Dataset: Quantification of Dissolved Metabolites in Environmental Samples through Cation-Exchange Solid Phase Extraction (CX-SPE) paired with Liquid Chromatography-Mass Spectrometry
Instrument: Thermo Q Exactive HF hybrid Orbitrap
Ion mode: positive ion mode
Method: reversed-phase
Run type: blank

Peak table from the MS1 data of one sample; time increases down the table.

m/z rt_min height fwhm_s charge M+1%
391.284 0.62 2.4e5 2 - -
177.055 0.62 1.6e5 2 - -
110.519 0.62 8.2e4 2 - -
228.232 0.62 7.7e4 2 - -
181.014 0.63 3.3e5 1 - -
186.981 0.63 3.1e5 1 - -
196.048 0.63 2.4e5 1 - -
181.988 0.63 2.2e5 1 - -
245.078 0.63 1.6e5 4 - -
229.068 0.63 1.2e5 2 - -
182.033 0.63 3.0e5 2 - -
181.072 0.63 1.1e5 2 - -
180.951 0.64 2.3e5 2 - -
182.948 0.64 2.3e5 2 - -
280.838 0.64 2.0e5 2 - -
142.948 0.64 1.8e5 2 - -
100.025 0.64 1.4e5 1 - -
224.876 0.64 1.4e5 2 - -
102.510 0.64 1.4e5 1 - -
282.835 0.64 1.3e5 2 - -
169.046 0.64 1.2e5 2 - -
272.944 0.65 3.3e5 2 - -
296.935 0.65 2.5e5 2 - -
151.950 0.65 2.4e5 2 - -
204.957 0.65 2.1e5 2 - -
262.916 0.65 2.0e5 2 - -
214.913 0.65 1.8e5 2 - -
167.963 0.65 1.7e5 2 - -
340.932 0.65 1.6e5 2 - -
186.965 0.65 1.6e5 2 - -
153.948 0.65 1.5e5 2 - -
141.955 0.65 1.4e5 2 - -
330.903 0.65 1.3e5 2 - -
105.963 0.65 1.3e5 1 - -
138.906 0.65 3.1e5 2 - -
392.796 0.65 3.1e5 2 - -
196.865 0.65 3.0e5 2 - -
256.821 0.65 2.9e5 2 - -
198.862 0.65 2.9e5 2 - -
254.824 0.65 2.4e5 1 - -
324.808 0.65 2.1e5 2 - -
290.867 0.65 2.0e5 3 - -
322.811 0.65 1.9e5 2 - -
258.818 0.65 1.7e5 1 - -
268.864 0.65 1.7e5 2 - -
336.834 0.65 1.5e5 1 - -
382.767 0.65 1.4e5 1 - -
272.871 0.65 1.4e5 1 - -
398.891 0.65 1.2e5 2 - -
326.805 0.65 1.2e5 1 - -
198.957 0.65 1.1e5 4 - -
326.823 0.65 1.1e5 1 - -
394.810 0.65 1.1e5 1 - -
270.861 0.65 1.0e5 1 - -
268.847 0.65 1.0e5 2 - -
462.780 0.65 9.8e4 1 - -
466.878 0.65 8.9e4 1 - -
168.954 0.65 8.2e4 2 - -
156.042 0.65 7.6e4 2 - -
292.864 0.65 7.1e4 2 - -
266.850 0.66 3.5e5 2 - -
264.853 0.66 3.5e5 2 - -
336.852 0.66 3.0e5 2 - -
184.949 0.66 2.8e5 2 - -
210.906 0.66 2.7e5 2 - -
280.890 0.66 2.7e5 2 - -
460.783 0.66 2.6e5 2 - -
390.799 0.66 2.3e5 2 - -
404.822 0.66 2.3e5 2 - -
404.839 0.66 2.3e5 2 - -
528.771 0.66 2.0e5 2 - -
458.786 0.66 2.0e5 2 - -
526.774 0.66 1.9e5 1 - -
596.758 0.66 1.8e5 2 - -
306.964 0.66 1.8e5 3 - -
309.911 0.66 1.7e5 2 - -
338.849 0.66 1.7e5 2 - -
594.761 0.66 1.6e5 1 - -
472.809 0.66 1.6e5 1 - -
406.836 0.66 1.6e5 2 - -
348.878 0.66 1.6e5 2 - -
394.793 0.66 1.6e5 1 - -
282.900 0.66 1.5e5 2 - -
224.942 0.66 1.4e5 2 - -
472.827 0.66 1.4e5 2 - -
474.824 0.66 1.4e5 1 - -
346.863 0.66 1.4e5 1 - -
358.854 0.66 1.4e5 2 - -
664.746 0.66 1.3e5 1 - -
210.888 0.66 1.3e5 2 - -
241.924 0.66 1.2e5 1 - -
450.754 0.66 1.1e5 1 - -
96.922 0.66 1.1e5 2 - -
170.958 0.66 1.1e5 2 - -
364.923 0.66 1.1e5 2 - -
408.919 0.66 1.1e5 2 - -
540.796 0.66 1.1e5 1 - -
540.814 0.66 1.0e5 1 - -
328.820 0.66 9.9e4 1 - -
482.838 0.66 9.7e4 1 - -
350.887 0.66 9.0e4 1 - -
224.992 0.66 7.2e4 1 - -
538.800 0.66 3.7e5 2 - -
482.856 0.66 3.2e5 2 - -
148.935 0.66 3.1e5 2 - -
604.790 0.66 3.1e5 2 - -
606.787 0.66 3.0e5 3 - -
148.926 0.66 3.0e5 3 - -
292.929 0.66 2.9e5 2 - -
674.774 0.66 2.8e5 2 - -
232.908 0.66 2.6e5 3 - -
206.931 0.66 2.4e5 2 - -
238.067 0.66 2.3e5 3 - -
672.777 0.66 2.3e5 2 - -
368.883 0.66 2.2e5 2 - -
740.765 0.66 2.1e5 1 - -
742.762 0.66 1.8e5 1 - -
250.051 0.66 1.8e5 4 - -
810.749 0.66 1.7e5 1 - -
414.850 0.66 1.7e5 2 - -
197.981 0.66 1.4e5 3 - -
360.916 0.66 1.1e5 2 - -
445.886 0.66 1.1e5 1 - -
213.976 0.66 1.0e5 2 - -
530.768 0.66 9.9e4 1 - -
377.899 0.66 9.7e4 1 - -
494.829 0.66 9.3e4 1 - -
608.802 0.66 8.3e4 1 - -
752.790 0.67 3.2e5 1 - -
150.014 0.67 3.2e5 3 - -
232.897 0.67 3.1e5 2 - -
694.831 0.67 3.1e5 1 - -
300.895 0.67 2.9e5 2 - -
152.947 0.67 2.7e5 3 - -
304.894 0.67 2.6e5 2 - -
251.952 0.67 2.5e5 2 - -
387.927 0.67 2.5e5 2 - -
120.003 0.67 2.5e5 2 - -
818.781 0.67 2.5e5 1 - -
762.819 0.67 2.2e5 1 - -
820.778 0.67 2.2e5 1 - -
550.843 0.67 2.2e5 2 - -
571.079 0.67 2.2e5 1 - -
436.859 0.67 1.9e5 2 - -
124.898 0.67 1.7e5 2 - -
368.872 0.67 1.7e5 2 - -
213.110 0.67 1.7e5 3 - -
523.902 0.67 1.6e5 1 - -
436.870 0.67 1.5e5 2 - -
504.846 0.67 1.5e5 1 - -
372.046 0.67 1.4e5 2 - -
618.831 0.67 1.4e5 3 - -
199.991 0.67 1.2e5 1 - -
437.101 0.67 1.2e5 2 - -
428.904 0.67 1.2e5 1 - -
484.853 0.67 1.2e5 2 - -
374.951 0.67 1.2e5 2 - -
261.961 0.67 1.1e5 2 - -
496.892 0.67 1.1e5 2 - -
426.842 0.67 1.1e5 2 - -
236.907 0.67 1.0e5 2 - -
504.858 0.67 9.3e4 1 - -
476.907 0.67 7.4e4 2 - -
442.939 0.67 7.2e4 1 - -
205.068 0.67 3.8e5 3 - -
560.872 0.67 3.6e5 1 - -
309.986 0.67 3.3e5 2 - -
310.913 0.67 3.2e5 2 - -
255.978 0.67 3.1e5 1 - -
393.119 0.67 3.0e5 3 - -
252.045 0.67 2.7e5 3 - -
304.059 0.67 2.5e5 2 - -
628.859 0.67 2.3e5 1 - -
503.092 0.67 2.3e5 1 - -
241.998 0.67 2.0e5 2 - -
514.875 0.67 2.0e5 1 - -
126.895 0.67 2.0e5 3 - -
377.973 0.67 1.9e5 1 - -
455.915 0.67 1.8e5 1 - -
189.980 0.67 1.7e5 2 - -
440.870 0.67 1.7e5 2 - -
262.870 0.67 1.6e5 1 - -
174.938 0.67 1.4e5 2 - -
252.066 0.67 1.1e5 4 - -
444.130 0.68 2.5e5 2 - -
178.059 0.68 1.0e5 3 - -
413.266 0.68 1.6e5 4 - -
520.082 0.68 1.3e5 2 - -
157.084 0.68 1.1e5 5 - -
173.078 0.68 1.1e5 4 - -
191.104 0.68 9.3e4 3 - -
303.937 0.69 3.3e5 1 - -
428.944 0.69 3.3e5 1 - -
424.870 0.69 3.1e5 1 - -
509.848 0.69 2.4e5 1 - -
210.964 0.69 2.2e5 2 - -
619.835 0.69 1.9e5 2 - -
180.087 0.69 1.1e5 2 - -
789.796 0.69 1.0e5 2 - -
718.784 0.69 3.8e5 1 - -
